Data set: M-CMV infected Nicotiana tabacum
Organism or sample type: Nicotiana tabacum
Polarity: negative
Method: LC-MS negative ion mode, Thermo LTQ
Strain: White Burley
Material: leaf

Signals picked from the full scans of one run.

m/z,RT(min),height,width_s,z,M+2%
247.3,5.83,1.6e3,4,-,-
796.8,5.83,1.3e3,3,-,-
727.0,5.84,4.8e3,4,-,-
688.3,5.84,4.7e3,4,-,-
841.6,5.84,4.0e3,5,-,-
613.2,5.84,3.6e3,3,-,-
805.6,5.84,3.5e3,3,-,-
388.8,5.84,3.4e3,9,-,-
697.0,5.84,3.4e3,2,-,-
797.8,5.84,3.1e3,2,-,-
443.9,5.84,2.7e3,3,-,-
370.4,5.84,2.6e3,9,-,-
697.6,5.84,2.4e3,5,-,-
386.8,5.84,2.3e3,3,-,-
780.7,5.84,2.0e3,3,-,-
423.5,5.85,5.4e3,7,-,-
449.5,5.85,4.0e3,3,-,-
857.7,5.85,3.9e3,4,-,-
170.2,5.85,3.6e3,5,-,-
563.9,5.85,3.3e3,2,-,-
153.1,5.85,3.2e3,5,-,-
478.7,5.85,3.0e3,4,-,-
150.3,5.85,2.9e3,4,-,-
767.6,5.85,2.9e3,5,-,-
553.6,5.85,2.3e3,5,-,-
817.8,5.85,1.5e3,9,-,-
736.5,5.85,1.5e3,5,-,-
192.2,5.85,1.4e3,3,-,-
309.5,5.85,5.0e3,3,-,-
848.7,5.85,4.7e3,6,-,-
354.7,5.85,4.2e3,3,-,-
371.3,5.85,4.1e3,9,-,-
859.9,5.85,4.0e3,3,-,-
508.6,5.85,3.3e3,3,-,-
440.6,5.85,3.1e3,2,-,-
942.3,5.85,3.0e3,5,-,-
515.3,5.85,3.0e3,3,-,-
427.4,5.85,2.9e3,3,-,-
324.4,5.85,2.3e3,4,-,-
700.6,5.85,1.8e3,3,-,-
951.3,5.85,1.3e3,3,-,-
109.0,5.86,5.3e3,15,-,-
130.1,5.86,5.0e3,2,-,-
409.4,5.86,4.1e3,2,-,-
828.2,5.86,3.9e3,4,-,-
428.7,5.86,3.8e3,3,-,-
477.6,5.86,3.7e3,6,-,-
787.0,5.86,3.6e3,3,-,-
180.1,5.86,3.5e3,36,-,-
932.8,5.86,3.5e3,6,-,-
118.1,5.86,3.5e3,47,-,-
352.8,5.86,3.2e3,3,-,-
846.6,5.86,3.0e3,3,-,-
499.3,5.86,2.4e3,6,-,-
521.6,5.86,2.3e3,7,-,-
529.6,5.86,1.9e3,3,-,-
865.4,5.86,1.6e3,3,-,-
965.8,5.86,1.6e3,4,-,-
808.0,5.87,4.1e3,4,1,-
863.4,5.87,3.0e3,2,-,-
726.3,5.87,2.9e3,3,-,-
310.6,5.87,2.7e3,3,-,-
538.6,5.87,2.5e3,3,-,-
931.0,5.87,2.4e3,3,-,-
822.7,5.87,2.2e3,3,-,-
784.8,5.87,2.0e3,7,-,-
727.7,5.87,1.7e3,3,-,-
211.2,5.87,1.6e3,20,-,-
740.1,5.87,1.6e3,5,-,-
741.2,5.87,1.3e3,3,-,-
807.0,5.87,1.2e3,3,-,-
411.7,5.88,3.9e3,7,-,-
827.4,5.88,3.5e3,3,-,-
461.5,5.88,3.5e3,5,-,-
323.3,5.88,2.5e3,7,-,-
842.9,5.88,2.2e3,3,-,-
836.8,5.88,2.0e3,6,-,-
955.3,5.88,1.9e3,3,-,-
706.8,5.88,1.8e3,4,-,-
738.7,5.88,9.0e2,2,-,-
924.5,5.88,5.3e3,4,-,-
461.7,5.88,3.3e3,6,-,-
168.1,5.88,3.1e3,17,-,-
420.6,5.88,2.8e3,7,-,-
111.1,5.88,2.4e3,6,-,-
547.0,5.88,2.2e3,9,-,-
675.8,5.88,2.1e3,5,-,-
729.9,5.88,2.1e3,7,-,-
697.4,5.88,2.0e3,5,-,-
625.2,5.88,1.8e3,3,-,-
313.3,5.88,1.7e3,21,-,-
424.5,5.88,1.5e3,3,-,-
623.8,5.88,1.3e3,11,-,-
787.8,5.89,5.6e3,4,-,-
831.0,5.89,5.3e3,3,-,-
763.7,5.89,5.1e3,14,-,-
685.8,5.89,4.5e3,3,1,-
751.1,5.89,4.2e3,1,-,-
732.8,5.89,3.9e3,4,-,-
485.4,5.89,3.8e3,4,-,-
665.9,5.89,2.4e3,3,-,-
684.8,5.89,2.2e3,5,-,-
752.6,5.89,2.2e3,2,-,-
390.3,5.89,2.2e3,7,-,-
383.6,5.89,2.0e3,4,-,-
188.3,5.89,1.7e3,6,-,-
864.5,5.89,1.5e3,4,-,-
678.9,5.89,1.4e3,7,-,-
369.4,5.90,3.9e3,8,-,-
465.4,5.90,2.8e3,7,-,-
393.8,5.90,2.8e3,6,-,-
537.6,5.90,2.8e3,7,-,-
708.3,5.90,2.5e3,3,-,-
654.8,5.90,2.5e3,4,-,-
633.8,5.90,2.3e3,3,-,-
765.7,5.90,1.7e3,8,-,-
865.2,5.90,1.3e3,6,-,-
321.4,5.90,1.3e3,8,-,-
416.3,5.90,1.1e3,6,-,-
536.6,5.91,4.2e3,8,-,-
685.5,5.91,3.7e3,6,1,-
464.7,5.91,3.5e3,5,-,-
652.8,5.91,2.8e3,3,-,-
793.7,5.91,2.3e3,4,-,-
695.4,5.91,2.1e3,3,-,-
132.1,5.91,2.0e3,10,-,-
200.2,5.91,1.9e3,6,-,-
677.7,5.91,1.7e3,3,-,-
625.9,5.91,1.2e3,3,-,-
607.7,5.91,1.2e3,5,-,-
424.7,5.91,1.2e3,2,-,-
797.5,5.91,1.2e3,5,-,-
991.7,5.91,9.8e2,4,-,-
767.4,5.91,4.1e3,2,-,-
940.7,5.91,3.7e3,4,1,-
160.2,5.91,2.3e3,7,-,-
803.8,5.91,2.1e3,5,-,-
368.6,5.91,2.0e3,5,-,-
707.4,5.91,2.0e3,4,-,-
597.6,5.91,1.6e3,4,-,-
580.7,5.91,1.3e3,5,-,-
730.9,5.91,1.1e3,8,-,-
462.6,5.91,9.1e2,6,-,-
509.6,5.91,8.0e2,3,-,-
399.0,5.92,2.6e3,4,-,-
270.5,5.92,2.2e3,6,-,-
954.6,5.92,1.9e3,14,-,-
863.8,5.92,1.8e3,3,-,-
641.7,5.92,1.4e3,4,-,-
120.0,5.92,1.3e3,8,-,-
947.0,5.92,1.2e3,2,-,-
965.0,5.92,1.0e3,4,-,-
80.9,5.92,9.2e2,5,-,-
571.1,5.93,3.8e3,2,-,-
415.2,5.93,3.4e3,8,-,-
956.8,5.93,3.3e3,4,-,-
540.6,5.93,2.6e3,2,-,-
504.8,5.93,2.3e3,4,-,-
413.2,5.93,1.9e3,3,-,-
693.8,5.93,1.7e3,3,-,-
451.6,5.93,1.7e3,5,-,-
904.9,5.93,1.2e3,5,-,-
222.2,5.93,1.2e3,9,-,-
220.2,5.93,1.1e3,7,-,-
860.8,5.94,5.0e3,4,-,-
909.4,5.94,4.3e3,7,1,-
495.5,5.94,3.0e3,8,1,-
969.6,5.94,2.9e3,8,-,-
463.7,5.94,2.3e3,8,-,-
438.6,5.94,2.1e3,16,-,-
694.7,5.94,1.8e3,9,-,-
338.5,5.94,1.7e3,5,-,-
771.5,5.94,1.5e3,4,-,-
280.6,5.94,1.4e3,2,-,-
341.3,5.94,9.5e2,3,-,-
494.5,5.94,4.9e3,3,-,-
954.0,5.94,1.9e3,6,-,-
528.7,5.94,1.8e3,8,-,-
930.6,5.94,1.7e3,6,-,-
934.9,5.94,1.6e3,4,-,-
936.3,5.94,1.5e3,2,-,-
197.2,5.94,1.5e3,29,-,-
820.4,5.94,1.3e3,2,-,-
244.2,5.94,1.1e3,9,-,-
172.4,5.95,5.0e3,7,-,-
863.4,5.95,3.2e3,11,-,-
910.3,5.95,2.0e3,2,-,-
843.0,5.95,1.5e3,4,-,-
139.1,5.95,1.4e3,11,-,-
643.7,5.95,1.4e3,2,-,-
507.8,5.96,3.5e3,5,-,-
409.4,5.96,3.2e3,4,1,-
228.3,5.96,2.2e3,4,-,-
98.1,5.96,2.2e3,10,-,-
126.1,5.96,2.0e3,9,-,-
811.8,5.96,1.8e3,6,-,-
85.0,5.96,1.6e3,51,-,-
943.1,5.96,1.2e3,8,-,-
823.1,5.96,1.2e3,4,-,-
769.5,5.96,1.1e3,4,-,-
867.8,5.96,9.2e2,4,-,-
312.5,5.96,9.1e2,5,-,-
506.4,5.97,5.9e3,8,-,-
923.0,5.97,2.1e3,5,-,-
394.9,5.97,1.9e3,5,-,-
466.6,5.97,1.8e3,5,-,-
142.3,5.97,1.3e3,7,-,-
689.6,5.97,1.1e3,3,-,-
599.4,5.97,5.5e3,3,-,-
968.5,5.97,3.6e3,5,-,-
890.1,5.97,2.2e3,4,-,-
407.9,5.97,2.1e3,3,-,-
96.1,5.97,1.6e3,5,-,-
534.8,5.97,1.5e3,9,-,-
943.9,5.97,1.2e3,8,-,-
425.5,5.98,2.6e3,5,-,-
864.3,5.98,1.7e3,7,-,-
301.2,5.98,1.2e3,4,-,-
457.4,5.98,1.1e3,3,-,-
689.9,5.98,1.0e3,3,-,-
984.7,5.98,8.2e2,4,-,-
956.4,5.99,3.9e3,7,1,-
957.9,5.99,3.2e3,4,-,-
655.8,5.99,2.1e3,6,-,-
729.7,5.99,1.7e3,5,-,-
453.5,5.99,1.2e3,8,-,-
967.5,6.00,5.1e3,8,-,-
667.2,6.00,2.8e3,9,-,-
596.4,6.00,2.7e3,4,-,-
931.4,6.00,2.3e3,2,-,-
978.9,6.00,2.0e3,4,-,-
913.7,6.00,1.4e3,4,-,-
734.8,6.00,1.2e3,5,-,-
714.6,6.00,1.1e3,5,-,-
279.4,6.00,4.5e3,2,-,-
395.5,6.00,4.1e3,4,-,-
786.7,6.00,3.2e3,7,-,-
659.2,6.00,3.0e3,3,-,-
846.7,6.00,2.9e3,5,-,-
354.6,6.00,1.9e3,5,-,-
575.4,6.00,1.7e3,4,-,-
498.6,6.00,1.7e3,2,-,-
391.1,6.00,1.4e3,3,-,-
805.4,6.00,1.4e3,8,-,-
681.6,6.00,1.3e3,5,-,-
452.4,6.00,8.4e2,4,-,-
527.6,6.01,4.5e3,2,-,-
437.5,6.01,4.4e3,7,-,-
397.8,6.01,4.3e3,2,-,-
464.7,6.01,4.0e3,4,-,-
392.4,6.01,3.9e3,11,-,-
381.4,6.01,2.4e3,7,-,-
382.8,6.01,2.3e3,5,-,-
971.6,6.01,1.4e3,9,-,-
307.4,6.01,1.3e3,6,-,-
326.4,6.01,1.1e3,4,-,-
501.5,6.02,4.3e3,4,-,-
381.6,6.02,3.1e3,3,-,-
752.7,6.02,2.8e3,3,-,-
953.5,6.02,2.4e3,10,-,-
633.9,6.02,1.3e3,5,-,-
235.2,6.02,1.1e3,7,-,-
203.1,6.02,9.0e2,9,-,-
812.8,6.02,8.2e2,4,-,-
228.7,6.03,5.1e3,5,-,-
951.4,6.03,2.8e3,4,1,-
931.0,6.03,2.1e3,3,-,-
668.5,6.03,2.0e3,3,-,-
925.8,6.03,1.5e3,5,-,-
899.6,6.03,7.6e2,4,-,-
502.6,6.03,2.4e3,5,1,-
553.4,6.03,2.1e3,12,-,-
666.0,6.03,1.5e3,4,-,-
799.3,6.03,1.3e3,8,-,-
715.8,6.03,1.2e3,6,-,-
421.7,6.03,1.1e3,4,-,-
931.3,6.04,2.1e3,2,-,-
250.9,6.04,1.9e3,4,-,-
478.6,6.04,1.7e3,8,-,-
295.4,6.04,1.7e3,7,-,-
523.2,6.04,1.4e3,5,-,-
386.8,6.04,1.4e3,6,-,-
435.5,6.04,6.6e2,2,-,-
709.2,6.05,3.7e3,4,-,-
916.7,6.05,2.7e3,4,-,-
706.0,6.05,1.4e3,12,-,-
233.2,6.05,1.4e3,2,-,-
86.1,6.05,1.3e3,5,-,-
919.6,6.05,1.2e3,4,-,-
291.4,6.05,1.1e3,10,-,-
541.3,6.05,7.7e2,3,-,-
407.6,6.06,4.8e3,8,1,-
431.5,6.06,2.7e3,5,-,-
895.1,6.06,1.7e3,6,-,-
959.0,6.06,1.4e3,3,-,-
687.2,6.06,1.3e3,4,-,-
856.6,6.06,8.7e2,4,-,-
298.3,6.06,2.0e3,5,-,-
413.2,6.06,2.0e3,6,-,-
384.9,6.06,1.3e3,4,-,-
496.6,6.06,1.1e3,4,-,-
741.9,6.06,7.8e2,4,-,-
599.5,6.07,5.1e3,3,1,-
411.5,6.07,4.2e3,4,1,-
723.7,6.07,3.0e3,3,-,-
389.2,6.07,2.8e3,3,-,-
371.5,6.07,2.8e3,3,-,-
477.6,6.07,2.7e3,6,-,-
610.6,6.07,2.5e3,3,-,-
934.6,6.07,2.1e3,4,-,-
439.7,6.07,2.0e3,3,-,-
983.6,6.07,2.0e3,5,-,-
921.7,6.07,1.8e3,8,-,-
169.1,6.07,1.7e3,19,-,-
182.1,6.07,1.7e3,29,-,-
656.8,6.07,1.3e3,16,-,-
209.2,6.07,1.3e3,15,-,-
811.7,6.07,1.1e3,3,-,-
142.0,6.07,6.7e2,2,-,-
374.5,6.08,3.7e3,8,-,-
249.2,6.08,2.5e3,4,-,-
364.6,6.08,2.4e3,4,-,-
96.2,6.08,1.6e3,2,-,-
508.6,6.08,1.6e3,9,-,-
806.5,6.08,1.4e3,1,-,-
706.9,6.08,1.3e3,3,-,-
901.8,6.08,1.2e3,4,-,-
267.3,6.08,1.1e3,8,-,-
800.7,6.08,1.0e3,4,-,-
524.7,6.08,9.7e2,5,-,-
771.9,6.08,8.5e2,5,-,-
859.4,6.09,3.6e3,4,-,-
623.7,6.09,2.2e3,2,-,-
653.9,6.09,1.8e3,6,-,-
271.3,6.09,1.8e3,10,-,-
734.9,6.09,1.6e3,4,-,-
683.6,6.09,1.6e3,8,-,-
691.1,6.09,1.4e3,3,-,-
387.5,6.09,1.1e3,6,-,-
303.4,6.09,8.0e2,6,-,-
350.8,6.09,2.6e3,3,-,-
793.8,6.09,2.3e3,5,-,-
278.8,6.09,2.1e3,2,-,-
429.2,6.09,1.9e3,4,-,-
323.3,6.09,1.4e3,9,-,-
703.7,6.09,1.3e3,13,-,-
643.2,6.09,1.3e3,7,-,-
426.9,6.09,1.3e3,3,-,-
534.8,6.09,1.1e3,2,-,-
489.6,6.09,1.0e3,3,-,-
340.4,6.09,8.6e2,4,-,-
846.7,6.10,2.9e3,2,-,-
765.7,6.10,2.8e3,3,-,-
641.7,6.10,2.7e3,10,-,-
955.8,6.10,2.6e3,6,-,-
624.8,6.10,1.5e3,8,-,-
368.7,6.10,1.3e3,3,-,-
699.4,6.10,1.2e3,3,-,-
321.3,6.10,1.1e3,6,-,-
824.9,6.10,7.4e2,3,-,-
942.5,6.11,3.8e3,7,-,-
652.8,6.11,1.9e3,15,-,-
895.7,6.11,1.2e3,3,-,-
423.5,6.12,5.5e3,7,-,-
845.8,6.12,3.0e3,7,-,-
424.5,6.12,2.6e3,9,-,-
110.9,6.12,2.1e3,3,-,-
523.5,6.12,1.8e3,10,-,-
390.6,6.12,1.6e3,5,-,-
951.1,6.12,1.3e3,3,-,-
412.7,6.12,1.3e3,7,-,-
509.5,6.12,8.7e2,2,-,-
409.3,6.12,4.8e3,3,1,-
353.4,6.12,4.0e3,4,-,-
452.7,6.12,2.9e3,2,1,-
632.8,6.12,2.9e3,7,-,-
395.2,6.12,2.1e3,4,-,-
918.7,6.12,1.8e3,5,-,-
690.7,6.12,1.6e3,8,-,-
933.9,6.12,1.5e3,6,-,-
687.8,6.12,1.4e3,10,-,-
685.5,6.12,1.3e3,5,-,-
451.6,6.12,1.3e3,8,-,-
571.7,6.12,9.7e2,4,-,-
922.6,6.13,4.4e3,5,-,-
765.3,6.13,4.0e3,4,1,-
757.7,6.13,3.7e3,5,-,-
520.7,6.13,3.4e3,6,-,-
367.4,6.13,2.8e3,5,-,-
250.4,6.13,2.1e3,12,-,-
858.8,6.13,1.9e3,2,-,-
547.5,6.13,1.7e3,7,-,-
829.6,6.13,1.7e3,9,-,-
689.6,6.13,1.7e3,7,-,-
807.7,6.13,1.6e3,16,-,-
421.2,6.13,1.5e3,12,-,-
215.2,6.13,1.5e3,11,-,-
264.5,6.13,1.3e3,3,-,-
911.4,6.13,1.2e3,10,-,-
549.6,6.13,1.0e3,13,-,-
